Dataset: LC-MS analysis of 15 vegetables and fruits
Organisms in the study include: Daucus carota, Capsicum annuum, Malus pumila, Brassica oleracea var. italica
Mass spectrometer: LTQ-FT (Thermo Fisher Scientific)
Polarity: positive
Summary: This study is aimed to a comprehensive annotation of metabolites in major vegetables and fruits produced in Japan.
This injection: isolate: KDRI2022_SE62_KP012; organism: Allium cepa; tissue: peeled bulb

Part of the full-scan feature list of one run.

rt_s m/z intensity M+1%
2305 916.330 4.3e4 -
2305 1127.657 7.8e3 -
2309 205.097 1.8e4 -
2309 188.070 1.6e4 -
2309 178.053 4.6e3 -
2313 373.127 5.1e4 22
2313 673.219 2.8e4 -
2313 846.070 1.1e4 -
2313 308.130 9.7e3 -
2313 236.092 5.4e3 -
2317 570.218 4.8e4 21
2317 494.038 2.1e4 -
2317 583.206 1.8e4 -
2317 775.105 1.6e4 -
2317 387.128 1.2e4 -
2322 555.124 1.6e4 -
2327 600.226 4.0e4 -
2327 403.138 3.7e4 -
2327 611.160 3.3e4 -
2327 621.153 2.2e4 -
2327 605.179 1.9e4 -
2331 630.238 5.0e4 29
2331 463.181 2.4e4 -
2331 341.065 1.4e4 -
2335 281.161 2.6e4 -
2335 765.254 2.6e4 -
2335 591.147 1.1e4 -
2345 266.034 3.6e4 -
2348 384.082 3.6e4 -
2348 380.989 2.7e4 -
2352 615.791 5.7e4 -
2352 959.670 5.0e4 -
2352 670.708 3.5e4 -
2354 379.945 2.2e4 -
2374 561.191 1.9e4 -
2380 627.442 5.1e4 69
2380 962.245 5.0e4 -
2380 627.519 4.7e4 85
2380 249.206 1.9e4 -
2380 626.038 1.9e4 -
2380 628.531 1.8e4 -
2383 613.810 6.1e4 -
2383 671.961 5.9e4 -
2383 581.511 5.4e4 -
2383 610.562 5.3e4 -
2383 125.434 5.2e4 -
2383 967.422 5.1e4 -
2383 613.690 4.9e4 -
2383 615.792 4.1e4 -
2383 847.066 3.1e4 -
2383 629.067 2.9e4 -
2383 745.531 2.4e4 -
2383 626.414 2.0e4 -
2383 626.296 2.0e4 -
2383 198.185 1.8e4 -
2383 653.610 1.5e4 -
2383 287.221 1.0e4 -
2386 627.405 6.2e4 41
2386 748.640 6.2e4 -
2386 626.856 5.6e4 65
2386 628.282 4.4e4 -
2386 627.481 4.2e4 86
2386 670.712 3.2e4 -
2386 839.160 2.7e4 -
2386 750.992 2.2e4 -
2386 629.311 1.9e4 -
2386 171.076 1.2e4 -
2389 562.071 2.6e4 -
2389 562.953 2.3e4 -
2389 628.421 2.3e4 60
2392 646.130 6.4e4 53
2392 473.107 5.8e4 -
2392 649.138 4.8e4 -
2401 1008.257 4.3e4 -
2401 665.115 3.1e4 -
2401 470.039 8.5e3 -
2405 452.097 5.8e4 -
2405 584.271 4.0e4 -
2409 632.165 9.7e3 -
2414 474.101 1.4e4 -
2418 512.206 1.4e4 -
2418 145.049 7.7e3 -
2423 266.033 3.4e4 -
2428 668.631 4.4e4 -
2428 686.229 3.5e4 -
2428 660.647 3.3e4 -
2428 843.092 2.8e4 -
2428 694.081 2.3e4 -
2428 313.133 2.2e4 -
2428 671.959 2.1e4 -
2428 381.088 1.8e4 -
2428 839.148 1.4e4 -
2432 663.153 5.0e4 27
2432 679.126 4.1e4 23
2432 368.563 1.7e4 -
2432 380.998 8.4e3 -
2436 500.065 1.9e4 -
2440 632.162 1.4e4 -
2440 295.084 5.3e3 -
2449 413.086 1.8e4 -
2453 387.128 1.7e4 -
2453 389.216 1.3e4 -
2458 626.160 4.5e4 -
2464 747.086 1.4e4 -
2469 551.213 5.6e4 -
2469 354.144 5.0e4 -
2469 474.102 2.1e4 -
2469 340.063 1.9e4 -
2469 841.121 8.4e3 -
2469 222.075 6.3e3 -
2469 676.594 5.6e3 -
2469 163.060 5.3e3 -
2469 294.263 5.2e3 -
2469 291.100 4.4e3 -
2474 395.169 2.6e4 -
2479 987.875 3.6e4 92
2479 839.167 7.6e3 -
2484 607.234 3.4e4 -
2487 616.258 5.8e4 -
2487 621.214 4.9e4 39
2487 419.169 3.0e4 -
2491 387.200 1.0e4 -
2495 533.259 5.0e4 -
2495 482.107 3.5e4 -
2495 644.119 1.6e4 -
2495 322.164 1.5e4 -
2495 325.088 1.3e4 -
2495 611.600 5.7e3 -
2495 675.330 4.8e3 -
2500 563.183 1.5e4 -
2500 843.094 1.5e4 -
2500 259.096 1.3e4 -
2500 294.133 1.2e4 -
2505 209.176 3.1e4 -
2505 345.169 1.6e4 -
2505 982.540 1.6e4 -
2505 512.204 1.5e4 -
2505 269.161 1.2e4 -
2505 967.407 8.3e3 -
2505 380.981 6.8e3 -
2511 581.491 1.1e4 -
2511 415.122 1.1e4 -
2515 563.271 6.6e4 -
2515 590.078 1.6e4 -
2520 611.160 6.2e4 31
2520 316.016 2.2e4 -
2520 496.120 7.2e3 -
2520 1122.379 5.6e3 -
2520 178.053 4.1e3 -
2523 713.156 2.6e4 -
2523 628.296 1.9e4 -
2523 621.194 1.8e4 -
2523 605.217 1.6e4 -
2523 186.076 2.8e3 -
2526 630.238 6.2e4 33
2526 907.343 4.6e4 -
2526 651.168 3.5e4 -
2526 635.193 3.1e4 -
2526 658.267 1.1e4 -
2526 751.771 6.5e3 -
2529 564.358 2.2e4 -
2529 650.023 1.6e4 -
2534 611.387 4.7e4 -
2534 465.102 3.5e4 -
2534 520.232 2.7e4 -
2534 442.064 1.2e4 -
2540 649.127 4.1e3 -
2540 268.063 4.0e3 -
2545 536.194 3.6e4 -
2549 523.185 2.1e4 -
2553 293.098 2.0e4 -
2557 603.205 4.5e4 -
2557 788.195 1.9e4 -
2557 967.428 8.1e3 -
2557 392.286 4.8e3 -
2557 295.108 3.0e3 -
2561 467.093 4.8e4 24
2561 451.120 3.3e4 -
2561 474.197 1.7e4 -
2567 748.099 2.6e4 -
2567 308.076 1.6e4 -
2567 611.952 4.6e3 -
2572 380.092 5.4e3 -
2583 789.178 1.1e4 -
2583 619.104 9.1e3 -
2583 581.503 9.1e3 -
2587 468.146 2.1e4 -
2587 385.092 4.7e3 -
2591 542.110 1.9e4 -
2591 1122.333 5.3e3 -
2595 285.126 4.3e4 -
2595 628.109 3.3e4 -
2601 538.227 3.3e4 -
2601 1120.614 9.6e3 -
2606 600.265 5.3e4 -
2606 468.092 4.3e4 -
2606 621.194 3.3e4 -
2606 960.858 1.9e4 -
2606 540.242 1.7e4 -
2606 649.909 9.8e3 -
2606 673.642 6.4e3 -
2606 613.684 6.1e3 -
2611 382.098 8.5e3 -
2611 609.145 8.4e3 -
2616 533.201 3.1e4 -
2616 495.125 1.5e4 -
2616 506.072 6.7e3 -
2620 628.162 2.1e4 -
2620 479.152 1.9e4 -
2623 358.125 1.4e4 -
2627 884.484 2.2e4 -
2627 788.195 2.0e4 -
2627 884.824 1.2e4 -
2631 442.066 1.7e4 -
2631 207.159 6.3e3 -
2636 468.146 3.3e4 -
2636 964.822 1.7e4 -
2636 325.211 8.0e3 -
2636 611.949 6.5e3 -
2636 614.037 5.7e3 -
2641 593.370 2.5e4 -
2641 614.738 2.2e4 -
2641 507.720 1.3e4 79
2641 615.791 1.1e4 -
2641 789.182 8.6e3 -
2645 397.087 3.1e4 -
2645 496.105 1.4e4 -
2645 649.903 1.1e4 -
2645 676.588 7.9e3 -
2645 282.097 7.3e3 -
2645 255.106 6.1e3 -
2649 963.420 4.5e4 -
2649 471.223 4.5e4 55
2649 955.523 2.8e4 188
2649 995.546 1.7e4 -
2649 748.640 1.5e4 -
2649 995.311 1.4e4 -
2649 448.139 1.0e4 -
2649 500.119 6.9e3 -
2649 304.056 5.2e3 -
2653 470.108 4.3e4 23
2653 373.127 2.2e4 -
2653 959.668 1.0e4 -
2653 468.092 8.9e3 -
2653 676.603 7.6e3 -
2656 552.207 1.6e4 -
2656 641.169 1.6e4 -
2656 199.029 7.4e3 -
2660 468.147 3.8e4 -
2660 316.016 1.5e4 -
2660 392.288 4.2e3 -
2664 1026.562 1.7e4 -
2664 484.069 1.6e4 -
2664 658.135 1.4e4 -
2664 610.564 9.2e3 -
2664 1027.235 7.7e3 -
2667 408.213 2.1e4 -
2667 518.110 1.0e4 -
2667 750.987 6.9e3 -
2667 178.053 4.6e3 -
2671 295.128 4.3e4 -
2671 748.094 2.3e4 -
2671 199.988 1.4e4 -
2671 839.160 1.3e4 -
2671 403.138 1.1e4 -
2671 373.221 8.4e3 -
2671 227.983 6.5e3 -
2675 1033.517 3.1e4 -
2679 303.049 2.7e4 -
2684 414.082 3.0e4 -
2684 747.084 1.4e4 -
2684 268.063 3.6e3 -
2689 428.097 5.1e4 -
2689 755.419 2.9e4 -
2689 241.154 1.3e4 -
2693 991.555 5.2e4 -
2693 991.307 3.8e4 116
2693 992.057 2.1e4 -
2693 628.164 1.1e4 -
2693 967.410 8.4e3 -
2693 252.086 5.4e3 -
2698 989.213 1.1e4 -
2698 198.112 3.9e3 -
2707 841.119 8.2e3 -
2711 987.558 3.5e4 -
2711 988.064 1.9e4 -
2711 238.071 5.5e3 -
2714 987.307 3.3e4 101
2714 950.189 2.4e4 123
2714 1020.892 2.2e4 118
2714 355.045 1.6e4 -
2714 178.053 5.7e3 -
2718 325.211 7.2e3 -
2718 392.284 4.9e3 -
2726 911.460 3.2e4 46
2726 396.155 2.0e4 -
2726 871.826 1.8e4 -
2726 748.640 1.6e4 -
2726 649.912 1.1e4 -
2726 739.424 1.0e4 -
2726 736.555 8.5e3 -
2731 906.506 5.8e4 50
2731 535.229 4.2e4 -
2731 657.327 3.9e4 -
2731 593.368 3.4e4 -
2731 927.435 2.7e4 -
2731 674.481 1.9e4 -
2731 962.248 1.4e4 -
2731 989.406 1.3e4 -
2731 847.064 8.6e3 -
2731 872.240 8.2e3 -
2731 195.087 6.1e3 -
2731 228.069 3.7e3 -
2735 437.144 2.9e4 -
2735 271.165 1.3e4 -
2735 839.165 9.1e3 -
2735 676.592 7.7e3 -
2738 641.171 5.7e4 -
2738 474.037 2.9e4 -
2738 413.074 1.4e4 -
2738 873.820 5.9e3 -
2742 1044.086 1.2e4 -
2742 436.345 5.3e3 -
2745 551.102 4.0e4 -
2745 983.550 1.1e4 -
2745 255.106 3.8e3 -
2754 163.060 4.2e3 -
2758 401.159 5.9e4 -
2758 603.204 5.5e4 35
2758 534.052 5.1e4 -
2758 619.178 4.9e4 -
2758 510.179 4.1e4 -
2758 536.049 1.2e4 -
2758 1129.621 1.0e4 -
2767 1015.569 1.1e4 -
2767 649.929 1.1e4 -
2772 1016.232 1.6e4 -
2772 1016.568 1.3e4 -
2772 207.159 5.7e3 -
2776 484.124 2.7e4 -
2776 944.853 1.4e4 193
2776 448.139 8.3e3 -
2780 385.092 4.6e3 -
2785 418.111 2.0e4 -
2785 337.041 1.3e4 -
2785 502.081 8.8e3 -
2785 199.988 5.7e3 -
2789 918.558 4.6e4 84
2789 896.738 2.6e4 -
2789 896.488 2.3e4 -
2789 358.125 2.2e4 -
2789 871.229 1.7e4 82
2789 382.099 1.6e4 -
2789 447.186 1.3e4 -
2789 266.124 9.3e3 -
2789 203.056 8.4e3 -
2789 228.069 4.7e3 -
2794 833.214 2.3e4 -
2799 542.110 2.2e4 -
2806 632.125 3.8e4 35
2806 1107.326 1.7e4 -
2810 692.073 1.9e4 -
2810 598.250 9.8e3 -
2810 446.060 9.7e3 -
2810 626.278 8.4e3 -
2810 392.288 6.9e3 -
2810 967.406 6.9e3 -
2813 613.824 1.2e4 -
2817 833.212 3.8e4 49
2817 476.010 3.2e4 -
2822 415.197 4.5e4 -
2822 326.138 2.0e4 -
2822 611.603 6.5e3 -
2826 488.191 2.9e4 -
2826 505.220 1.7e4 -
2826 1010.569 1.6e4 -
2826 484.124 1.6e4 -
2826 533.018 1.0e4 -
2826 675.328 6.4e3 -
2826 211.107 5.9e3 -
2830 356.149 2.9e4 -
2830 540.184 2.4e4 -
2830 556.157 2.2e4 -
2830 641.170 2.2e4 -
2830 512.090 1.6e4 -
2830 1010.898 1.4e4 -
2830 236.077 1.3e4 -
2834 216.123 6.4e3 -
2837 610.194 4.7e4 -
2837 542.111 3.0e4 -
2848 999.361 4.8e4 -
2848 317.065 2.8e4 -
2859 843.094 6.6e4 -
2859 465.017 6.5e4 -
2859 613.802 5.9e4 -
2859 964.830 5.7e4 -
2859 747.085 5.6e4 -
2859 748.641 5.4e4 -
2859 959.681 4.7e4 -
2859 1127.628 4.1e4 -
